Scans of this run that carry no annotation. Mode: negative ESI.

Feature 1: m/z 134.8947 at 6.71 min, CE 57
     Ion m/z            I
=========================
     99.9259           19
    100.9259            1
    134.8947          100

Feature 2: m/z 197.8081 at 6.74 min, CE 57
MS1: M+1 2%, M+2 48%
     Ion m/z            I
=========================
    160.8422           37
    162.8392          100
    197.8080           97

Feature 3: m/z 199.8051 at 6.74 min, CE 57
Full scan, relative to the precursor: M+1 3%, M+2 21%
     Ion m/z            I
=========================
    162.8393           63
    164.8362           60
    199.8052          100

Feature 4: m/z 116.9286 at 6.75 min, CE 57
     Ion m/z            I
=========================
     73.0295           25
     99.0089            2
     99.9259           73
    100.9260            3
    116.9286          100

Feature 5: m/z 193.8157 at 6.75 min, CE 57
     Ion m/z            I
=========================
    158.8468          100
    193.8156           59

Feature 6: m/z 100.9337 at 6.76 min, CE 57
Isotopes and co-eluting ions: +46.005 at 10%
     Ion m/z            I
=========================
     99.9053            1
     99.9258          100
    100.9259            5
    100.9336            1

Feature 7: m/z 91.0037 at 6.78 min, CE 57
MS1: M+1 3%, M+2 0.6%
     Ion m/z            I
=========================
     57.6106           89
     83.8956           99
     88.2768          100

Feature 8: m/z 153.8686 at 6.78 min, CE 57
     Ion m/z            I
=========================
    118.8997            4
    153.8687          100

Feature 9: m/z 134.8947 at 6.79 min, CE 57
     Ion m/z            I
=========================
     99.9258           23
    100.9260            1
    134.8947          100

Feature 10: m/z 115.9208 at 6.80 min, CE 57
     Ion m/z            I
=========================
     72.0456            3
     73.0296            5
     98.0246            8
     99.9258           90
    115.9206          100

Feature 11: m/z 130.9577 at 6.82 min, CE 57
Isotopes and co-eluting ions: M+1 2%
     Ion m/z            I
=========================
     82.2918           92
    111.8955           85
    118.4229          100

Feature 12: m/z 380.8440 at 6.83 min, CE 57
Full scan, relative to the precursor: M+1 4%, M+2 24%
     Ion m/z            I
=========================
     58.9479            2
    103.8854            2
    128.9596          100
    212.9204            5
    217.0280            7

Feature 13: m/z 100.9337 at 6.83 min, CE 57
     Ion m/z            I
=========================
     99.9047            1
     99.9259          100
    100.9257            4
    100.9332            1

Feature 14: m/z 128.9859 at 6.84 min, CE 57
     Ion m/z            I
=========================
     51.5480          100
     64.5403           94
     76.4831          100
     78.5488           95
     81.5007           97
     86.9733           88
     95.0892           94
    103.8140           95

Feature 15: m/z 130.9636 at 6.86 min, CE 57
     Ion m/z            I
=========================
     56.9543          100
     57.9306           95
     60.7952           84
     78.7968           84
     83.0750           90

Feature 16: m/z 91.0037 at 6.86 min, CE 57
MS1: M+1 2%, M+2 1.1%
     Ion m/z            I
=========================
     57.4604          100
     66.9267           99

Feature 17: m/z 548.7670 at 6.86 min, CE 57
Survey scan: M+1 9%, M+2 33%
     Ion m/z            I
=========================
     98.8685            4
    104.9451            4
    128.9597          100
    212.9223           18
    296.8829           22

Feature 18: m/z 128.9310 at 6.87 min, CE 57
     Ion m/z            I
=========================
     57.1125           80
     57.1302           78
     95.0732           75
    103.1668          100
    116.1653           87

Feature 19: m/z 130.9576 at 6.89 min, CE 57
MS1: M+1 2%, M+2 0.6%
     Ion m/z            I
=========================
     87.0450          100
     98.2291           88

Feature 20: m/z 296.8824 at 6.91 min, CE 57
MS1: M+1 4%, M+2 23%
     Ion m/z            I
=========================
     76.7388            2
    128.9596          100
    148.5321            2
    163.7714            2
    208.2318            2
    217.7906            4

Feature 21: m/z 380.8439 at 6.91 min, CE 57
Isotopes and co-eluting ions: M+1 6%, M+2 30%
     Ion m/z            I
=========================
     73.9330            2
    128.9359            3
    128.9596          100
    212.9206            6
    217.0238            5
    217.0458            4
    271.2263            2

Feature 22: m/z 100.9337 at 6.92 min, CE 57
     Ion m/z            I
=========================
     99.9044            1
     99.9259          100
    100.9261            4
    100.9331            1

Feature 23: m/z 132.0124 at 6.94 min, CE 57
     Ion m/z            I
=========================
     60.2231           19
     64.9319           24
     75.7536           21
    104.9761           27
    115.9204          100

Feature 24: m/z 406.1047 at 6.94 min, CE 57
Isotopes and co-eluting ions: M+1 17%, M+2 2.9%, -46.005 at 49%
     Ion m/z            I
=========================
     87.9253           22
    103.9203          100
    104.9281           12
    105.9359           12
    107.9516           13
    123.9466           73
    151.9408           15
    157.0759            8
    217.0044           19
    304.1137            7

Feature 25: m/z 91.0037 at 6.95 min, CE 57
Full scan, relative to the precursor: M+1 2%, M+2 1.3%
     Ion m/z            I
=========================
     62.0484          100
     68.1640           87
     73.6667           99
     83.2119          100

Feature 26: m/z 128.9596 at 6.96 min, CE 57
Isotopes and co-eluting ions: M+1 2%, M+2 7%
     Ion m/z            I
=========================
     99.9259          100

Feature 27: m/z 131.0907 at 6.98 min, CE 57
     Ion m/z            I
=========================
     52.9496           12
     54.0060           10
     60.0064           11
    131.0908          100

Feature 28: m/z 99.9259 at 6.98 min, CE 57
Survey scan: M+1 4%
     Ion m/z            I
=========================
     85.9133            1
     99.9259          100

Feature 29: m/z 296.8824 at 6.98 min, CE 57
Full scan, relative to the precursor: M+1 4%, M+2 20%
     Ion m/z            I
=========================
     52.0738            3
    128.9596          100
    197.3276            3
    223.5958            4

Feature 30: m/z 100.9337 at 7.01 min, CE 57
     Ion m/z            I
=========================
     99.9028            1
     99.9258          100
    100.9259            5
    100.9336            1

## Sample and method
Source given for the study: Eggerthella lenta
Acquired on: Thermo Q Exactive HF hybrid Orbitrap
Sample: strain: 2243; material: Bacterial culture supernatant; arg group: HR; time: 44; time point: TP3
Title: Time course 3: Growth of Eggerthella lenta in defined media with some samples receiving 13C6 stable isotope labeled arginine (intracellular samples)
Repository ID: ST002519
